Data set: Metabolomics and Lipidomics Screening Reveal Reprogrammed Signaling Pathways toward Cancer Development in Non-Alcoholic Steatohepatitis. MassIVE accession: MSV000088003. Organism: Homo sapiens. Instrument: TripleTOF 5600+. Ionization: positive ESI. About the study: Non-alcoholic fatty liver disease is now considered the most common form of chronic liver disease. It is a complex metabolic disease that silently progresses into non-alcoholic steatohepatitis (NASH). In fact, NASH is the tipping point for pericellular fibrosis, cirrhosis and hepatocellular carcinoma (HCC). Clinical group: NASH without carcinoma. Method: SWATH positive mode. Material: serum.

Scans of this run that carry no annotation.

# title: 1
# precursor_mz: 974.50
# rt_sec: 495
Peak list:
971.565; 30
970.531; 13
969.568; 27
968.533; 18
967.541; 17
967.048; 20
966.533; 14
966.059; 19
965.544; 30
965.051; 16
964.584; 17
963.536; 15
962.541; 23
962.074; 18
961.557; 40
961.067; 16
960.549; 77
960.053; 16
959.549; 100
959.044; 29
958.582; 14
958.533; 36
958.040; 30
957.540; 35
956.526; 16
956.064; 13
955.531; 15
954.523; 13
954.079; 13
953.578; 18
952.547; 16
951.500; 18
951.060; 15
950.548; 23
950.064; 14
919.042; 13

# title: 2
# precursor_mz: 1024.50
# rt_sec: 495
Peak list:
1022.066; 61
1021.057; 43
1020.530; 56
1020.457; 43
1018.595; 100
1017.574; 39
1017.084; 39
1016.621; 42
1015.578; 58
1015.102; 40
1014.593; 77
1014.409; 44
1014.075; 61
1013.563; 81
1013.139; 40
1013.034; 47
1012.559; 42
1012.033; 53
1011.290; 40
1010.125; 38
1009.531; 50
1009.123; 45
1008.559; 63
1008.122; 35
1007.591; 35
1007.080; 44
1006.560; 49
1006.085; 68
1005.592; 54
1005.073; 45
1004.596; 55
1003.579; 81
1001.579; 48
994.082; 44
983.606; 49
982.589; 39

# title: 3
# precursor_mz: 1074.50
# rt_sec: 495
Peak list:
1072.542; 17
1071.632; 81
1070.671; 22
1070.610; 92
1070.092; 17
1069.605; 37
1068.610; 30
1065.665; 19
1064.594; 17
1064.438; 19
1062.619; 18
1061.630; 24
1061.134; 26
1060.626; 22
1059.599; 33
1058.612; 29
1057.614; 40
1057.566; 31
1057.086; 17
1056.599; 100
1055.630; 64
1054.607; 92
1053.712; 24
1052.605; 23
1048.634; 18
1046.644; 23
1045.119; 17
1039.143; 19
1038.104; 25
1030.609; 30
1030.125; 35

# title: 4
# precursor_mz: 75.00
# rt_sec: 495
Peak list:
72.077; 4
72.043; 2
71.047; 2
70.062; 3
69.041; 16
61.037; 6
60.080; 4
60.051; 5
59.050; 100
58.066; 3
55.055; 5
53.001; 8
50.017; 2

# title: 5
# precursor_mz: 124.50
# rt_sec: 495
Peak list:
122.094; 9
121.074; 7
121.027; 19
119.088; 13
119.051; 5
118.085; 100
116.069; 5
109.012; 14
108.081; 12
107.075; 13
106.064; 5
104.054; 5
103.050; 9
93.057; 9
93.033; 7
91.052; 15
89.053; 6
84.959; 8
84.039; 10
81.067; 6
80.052; 8
79.053; 7
78.035; 7
77.040; 13
73.065; 11
72.080; 20
70.064; 6
67.053; 5
65.038; 33
61.028; 7
59.071; 29
59.049; 36
58.065; 74
57.067; 5
55.054; 12
53.039; 5

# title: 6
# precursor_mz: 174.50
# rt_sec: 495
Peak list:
170.095; 52
165.088; 25
163.112; 25
163.040; 28
162.113; 68
161.098; 34
160.092; 34
158.095; 34
157.079; 31
149.023; 100
143.063; 28
141.956; 24
135.043; 80
133.064; 60
130.069; 47
128.059; 25
121.029; 64
117.062; 29
115.056; 25
107.084; 41
107.050; 52
105.071; 37
103.048; 33
95.087; 28
93.060; 33
91.055; 42
88.024; 27
86.097; 47
84.961; 58
84.081; 40
81.069; 27
79.054; 24
77.041; 42
73.066; 54
70.065; 30
58.067; 27

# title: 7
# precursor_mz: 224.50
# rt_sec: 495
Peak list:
222.112; 25
220.178; 36
220.087; 15
219.174; 33
217.109; 25
214.099; 19
212.143; 22
211.143; 73
207.174; 12
207.037; 14
206.161; 32
205.157; 100
203.051; 12
199.094; 18
194.099; 15
183.099; 19
177.126; 17
177.053; 13
165.054; 48
159.064; 38
158.023; 14
155.072; 14
153.127; 15
153.088; 13
149.023; 84
145.101; 13
143.081; 15
141.000; 14
130.052; 15
129.070; 15
124.090; 14
117.065; 17
93.069; 37
91.055; 25
79.054; 18
77.040; 16

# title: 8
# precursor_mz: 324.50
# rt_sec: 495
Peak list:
319.165; 19
317.118; 14
316.141; 23
315.134; 100
313.144; 14
311.211; 19
305.159; 24
302.680; 18
301.147; 29
297.150; 23
294.168; 52
293.162; 24
288.137; 16
287.145; 30
274.116; 31
273.126; 86
255.117; 24
228.108; 19
227.120; 21
199.171; 16
195.122; 20
177.113; 23
173.082; 15
155.073; 21
151.096; 15
133.086; 60
129.057; 15
115.074; 18
112.895; 19
111.043; 16
98.983; 15
89.058; 50
87.044; 29

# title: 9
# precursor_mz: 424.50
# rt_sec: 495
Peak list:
417.253; 32
416.259; 62
415.256; 100
414.200; 32
412.737; 24
412.231; 43
411.721; 44
411.212; 37
410.202; 29
410.120; 27
409.190; 47
407.175; 20
406.759; 26
406.260; 66
405.759; 88
405.175; 24
404.757; 25
400.242; 30
397.248; 27
396.756; 47
391.226; 39
386.248; 21
369.122; 38
355.215; 28
341.021; 24
295.102; 51
251.146; 21
221.090; 34
207.032; 50
195.116; 20
177.114; 32
151.099; 21
133.086; 69
112.075; 20
89.058; 41
86.060; 30

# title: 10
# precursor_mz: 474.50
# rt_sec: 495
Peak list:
472.287; 31
471.275; 16
470.265; 14
468.794; 11
467.298; 13
462.299; 16
461.798; 33
461.296; 71
461.168; 15
460.289; 62
459.283; 100
459.174; 14
455.248; 43
454.787; 15
454.287; 42
453.206; 23
452.289; 25
447.121; 15
446.121; 26
445.279; 21
445.123; 51
431.090; 18
430.094; 13
429.090; 33
370.127; 12
369.125; 18
342.021; 12
341.021; 37
295.107; 18
221.085; 23
207.034; 12
177.111; 15
147.066; 20
133.087; 26
89.061; 23
86.060; 13

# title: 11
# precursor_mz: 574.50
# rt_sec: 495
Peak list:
572.351; 5
571.332; 7
570.321; 17
569.315; 60
567.366; 9
566.364; 33
565.860; 7
565.362; 64
564.359; 82
562.338; 4
561.334; 9
560.329; 23
550.341; 4
549.341; 17
548.337; 61
547.332; 100
544.305; 8
543.302; 26
504.309; 3
503.307; 10
459.280; 6
415.257; 3
397.243; 4
353.220; 6
327.202; 3
309.192; 9
265.166; 9
221.139; 14
178.116; 5
177.113; 37
175.097; 5
134.090; 6
133.086; 48
131.071; 5
89.060; 16
87.045; 4

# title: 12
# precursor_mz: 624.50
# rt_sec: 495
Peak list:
621.383; 6
620.887; 7
620.363; 4
619.352; 4
618.322; 6
613.373; 4
611.316; 4
610.318; 13
610.184; 4
609.307; 32
607.356; 6
606.358; 19
605.356; 48
604.350; 80
602.368; 6
589.335; 12
588.329; 50
587.324; 100
543.303; 7
499.270; 6
393.210; 4
355.067; 3
349.187; 5
331.174; 3
305.158; 6
287.149; 4
261.134; 3
243.124; 3
239.146; 3
199.095; 3
177.112; 8
173.079; 4
155.070; 9
133.085; 18
89.060; 8
87.044; 3

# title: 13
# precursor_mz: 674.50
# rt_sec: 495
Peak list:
672.873; 25
672.370; 23
671.317; 37
670.320; 50
669.310; 100
668.405; 29
667.885; 23
667.410; 30
666.398; 31
665.394; 23
664.378; 36
663.385; 33
661.380; 38
660.880; 29
658.395; 23
657.403; 33
656.401; 52
656.072; 31
655.732; 32
655.409; 46
654.379; 23
653.384; 45
652.880; 23
652.376; 36
651.387; 26
650.899; 35
650.399; 86
649.891; 48
649.398; 28
648.901; 24
642.893; 42
642.395; 73
641.897; 65
585.286; 25

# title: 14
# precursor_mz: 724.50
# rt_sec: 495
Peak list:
722.428; 68
721.429; 100
717.419; 21
716.915; 26
716.417; 34
715.417; 25
712.438; 22
711.423; 24
710.420; 24
708.410; 37
706.426; 43
705.931; 57
705.426; 75
701.437; 34
700.446; 52
699.442; 35
698.436; 21
697.933; 40
697.427; 57
696.421; 22
646.335; 35
645.338; 84
574.297; 35
445.251; 40

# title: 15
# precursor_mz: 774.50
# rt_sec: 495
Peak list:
772.450; 26
771.946; 21
771.821; 19
771.331; 34
770.839; 21
769.348; 28
768.851; 41
768.448; 21
766.461; 21
764.455; 23
763.954; 24
763.305; 23
761.958; 36
761.463; 59
760.966; 65
760.838; 34
760.344; 58
759.965; 24
759.850; 36
759.433; 28
758.424; 36
755.325; 20
754.458; 38
754.341; 18
753.965; 50
753.466; 94
753.312; 21
752.966; 100
752.814; 48
752.464; 19
752.310; 48
751.955; 25
751.421; 21
645.331; 40
574.291; 26
445.254; 26

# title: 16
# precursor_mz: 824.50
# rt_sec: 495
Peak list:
822.992; 12
822.431; 37
820.479; 14
819.987; 12
819.819; 16
819.464; 19
819.398; 19
818.475; 20
817.990; 26
817.494; 49
816.993; 62
816.492; 54
815.991; 15
815.486; 22
814.487; 14
813.474; 12
812.489; 21
811.504; 44
810.503; 71
809.992; 27
809.834; 29
809.498; 50
809.331; 60
809.002; 67
808.838; 50
808.495; 100
807.983; 25
807.475; 30
805.958; 12
804.448; 19
803.450; 13
800.475; 16
793.487; 13
792.503; 13
645.322; 13

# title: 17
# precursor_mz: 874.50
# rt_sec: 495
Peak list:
874.511; 16
872.528; 94
872.023; 83
871.532; 30
871.025; 29
870.499; 23
870.186; 15
869.513; 14
866.520; 15
866.020; 19
865.530; 50
865.026; 55
864.530; 100
864.028; 93
863.534; 27
863.456; 25
863.019; 35
862.490; 28
860.482; 39
859.510; 15
858.490; 26
857.465; 19
856.495; 23
855.976; 22
855.464; 22
854.960; 15
854.461; 31
853.487; 21
852.492; 21
851.446; 20
849.514; 16

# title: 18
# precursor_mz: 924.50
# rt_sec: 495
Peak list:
922.561; 37
921.571; 47
921.065; 32
920.563; 59
920.061; 85
919.562; 100
919.056; 18
918.509; 18
917.535; 18
917.032; 21
916.026; 19
915.532; 27
915.038; 20
914.556; 21
913.542; 17
911.501; 19
911.004; 25
910.560; 17
910.503; 23
909.560; 16
908.524; 19
907.559; 17
907.049; 18
906.515; 22
906.257; 16
906.046; 15
905.560; 29
904.531; 27
904.004; 22
903.500; 36
903.001; 43
902.496; 34
902.006; 21
901.047; 20
898.535; 18
898.060; 19

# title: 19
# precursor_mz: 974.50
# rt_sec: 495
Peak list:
972.468; 15
971.563; 21
971.071; 24
970.563; 18
969.573; 19
968.052; 18
967.539; 24
966.549; 15
966.048; 25
965.554; 25
965.046; 18
964.513; 39
962.563; 22
962.080; 18
961.553; 25
960.536; 92
959.548; 100
959.063; 19
958.549; 29
958.061; 39
957.537; 47
957.107; 15
955.503; 18
954.065; 22
953.521; 19
952.980; 19
952.513; 21
952.222; 18
952.043; 21
951.851; 15
951.536; 19
951.053; 32
950.561; 26
943.549; 15
925.544; 20
921.562; 19

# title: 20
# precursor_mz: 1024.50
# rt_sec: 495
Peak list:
1022.568; 34
1022.109; 38
1021.581; 44
1020.526; 100
1019.643; 30
1019.540; 27
1018.629; 69
1016.574; 34
1016.080; 21
1015.083; 27
1014.578; 27
1014.080; 44
1013.589; 69
1013.096; 42
1012.567; 45
1012.060; 22
1011.612; 39
1011.069; 33
1010.590; 37
1009.525; 22
1007.074; 24
1006.557; 33
1006.074; 52
1005.582; 48
1005.071; 52
1004.554; 71
1004.073; 25
1003.548; 72
1002.573; 37
1001.582; 43
995.584; 38
992.589; 32
984.606; 47
983.603; 33

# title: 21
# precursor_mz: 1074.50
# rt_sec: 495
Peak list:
1072.647; 16
1071.618; 73
1071.125; 11
1070.608; 82
1070.092; 20
1069.104; 17
1068.612; 38
1064.629; 12
1063.153; 12
1062.630; 23
1061.604; 22
1059.645; 14
1058.597; 32
1057.612; 32
1057.544; 14
1057.080; 25
1056.578; 66
1055.599; 54
1054.611; 100
1053.572; 11
1053.104; 12
1052.121; 19
1051.908; 22
1050.522; 15
1034.638; 21
1030.626; 17

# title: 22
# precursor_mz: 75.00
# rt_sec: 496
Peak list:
72.078; 3
70.064; 3
69.065; 2
69.044; 21
61.041; 11
60.083; 4
60.055; 3
59.050; 100
56.050; 3
55.054; 5
53.038; 2
53.001; 10
52.029; 3
51.023; 2

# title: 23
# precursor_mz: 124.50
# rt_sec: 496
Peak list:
122.098; 7
121.030; 25
120.080; 7
119.088; 9
118.086; 100
115.056; 14
114.064; 5
109.011; 5
108.074; 8
107.077; 5
106.066; 6
94.043; 10
93.059; 5
91.053; 11
89.060; 7
86.096; 5
84.041; 6
81.068; 5
79.053; 7
78.033; 11
77.039; 7
73.064; 15
72.080; 10
71.050; 7
70.065; 7
68.997; 5
67.054; 5
65.038; 16
61.033; 7
60.046; 4
59.071; 24
59.048; 38
58.065; 56
58.030; 7
56.050; 4
55.052; 6

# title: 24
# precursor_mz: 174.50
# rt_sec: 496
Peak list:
172.106; 33
171.109; 23
170.100; 30
165.091; 24
164.146; 27
163.115; 23
163.040; 56
162.116; 100
161.096; 29
160.098; 23
158.098; 38
157.088; 61
156.081; 21
155.116; 26
153.074; 35
150.039; 22
149.106; 17
149.024; 76
135.045; 67
133.064; 27
132.103; 17
130.072; 22
127.083; 18
117.054; 18
115.057; 28
107.087; 18
107.050; 25
105.072; 37
103.040; 18
91.054; 34
86.096; 31
84.962; 27
81.069; 20
73.066; 18
65.039; 21
59.049; 20

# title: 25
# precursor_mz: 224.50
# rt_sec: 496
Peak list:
222.106; 10
220.182; 19
219.176; 13
217.108; 21
214.090; 23
213.106; 14
211.141; 37
210.104; 11
207.035; 19
206.162; 26
205.159; 100
205.106; 10
203.143; 12
203.056; 9
199.089; 15
185.069; 12
183.148; 12
177.124; 23
173.084; 22
169.095; 11
165.056; 38
163.098; 17
159.065; 22
158.116; 11
149.022; 90
146.059; 11
145.100; 16
141.001; 15
129.061; 11
121.029; 16
112.895; 10
93.069; 17
91.055; 15
77.039; 19
69.071; 15
57.071; 10

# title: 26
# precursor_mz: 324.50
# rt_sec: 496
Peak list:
317.111; 16
316.174; 19
315.130; 100
314.169; 16
313.953; 14
305.148; 20
301.140; 36
294.165; 34
293.201; 18
287.144; 25
283.168; 24
277.175; 15
274.117; 43
273.125; 63
256.106; 20
255.109; 24
245.125; 14
243.117; 13
241.129; 18
228.100; 23
227.113; 32
219.126; 19
217.103; 13
215.094; 21
197.928; 15
195.119; 13
186.115; 13
177.113; 32
175.095; 13
166.087; 17
153.064; 15
133.085; 44
112.894; 20
98.981; 13
89.058; 54
87.046; 20

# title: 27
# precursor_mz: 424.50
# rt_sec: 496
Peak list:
417.262; 22
416.258; 34
415.254; 72
414.216; 30
413.237; 29
412.222; 39
411.726; 27
411.223; 24
410.125; 17
409.185; 33
407.269; 19
407.167; 17
406.265; 53
405.765; 100
405.253; 25
405.177; 17
399.745; 17
397.253; 30
396.757; 50
391.729; 17
391.223; 49
371.228; 23
341.021; 19
295.104; 32
285.134; 18
239.149; 15
221.084; 26
207.035; 27
195.120; 18
177.112; 30
175.095; 19
155.076; 16
147.065; 16
133.088; 54
89.060; 40
86.061; 16

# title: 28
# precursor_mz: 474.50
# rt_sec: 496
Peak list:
472.284; 16
465.288; 13
462.285; 27
462.153; 26
461.796; 44
461.295; 72
461.171; 19
460.794; 16
460.284; 62
459.281; 100
459.178; 16
455.258; 34
454.793; 18
454.290; 47
453.208; 38
452.791; 19
452.291; 24
447.124; 20
446.122; 19
445.279; 17
445.121; 50
430.088; 18
429.086; 41
369.121; 14
342.017; 13
341.018; 64
295.105; 13
281.056; 18
221.086; 19
207.034; 17
195.119; 12
177.115; 19
147.067; 24
133.086; 35
89.059; 22
86.060; 19

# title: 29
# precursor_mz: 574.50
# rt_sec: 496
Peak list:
572.347; 4
571.333; 7
570.320; 18
569.315; 66
567.367; 8
566.364; 32
565.363; 62
564.359; 80
562.563; 4
561.335; 7
560.331; 20
550.338; 4
549.340; 21
548.338; 75
547.332; 100
544.311; 6
543.303; 24
529.323; 4
503.310; 11
459.280; 7
441.271; 3
415.256; 4
397.243; 5
353.219; 8
327.203; 4
309.192; 10
265.166; 12
221.139; 16
178.116; 6
177.112; 39
175.097; 6
134.090; 9
133.086; 50
131.071; 6
89.060; 15
87.045; 5

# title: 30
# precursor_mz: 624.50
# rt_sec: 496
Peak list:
621.889; 3
621.384; 6
620.886; 8
619.355; 5
618.343; 5
616.793; 5
613.712; 3
613.380; 4
611.185; 4
610.320; 12
610.178; 6
609.309; 30
607.355; 6
606.358; 20
605.356; 52
604.351; 79
602.374; 6
590.341; 4
589.329; 13
588.331; 50
587.325; 100
543.297; 6
499.274; 4
393.208; 4
349.183; 6
305.160; 6
287.147; 5
261.133; 4
243.122; 3
239.148; 3
199.095; 3
177.111; 9
173.081; 3
155.069; 8
133.086; 17
89.060; 7
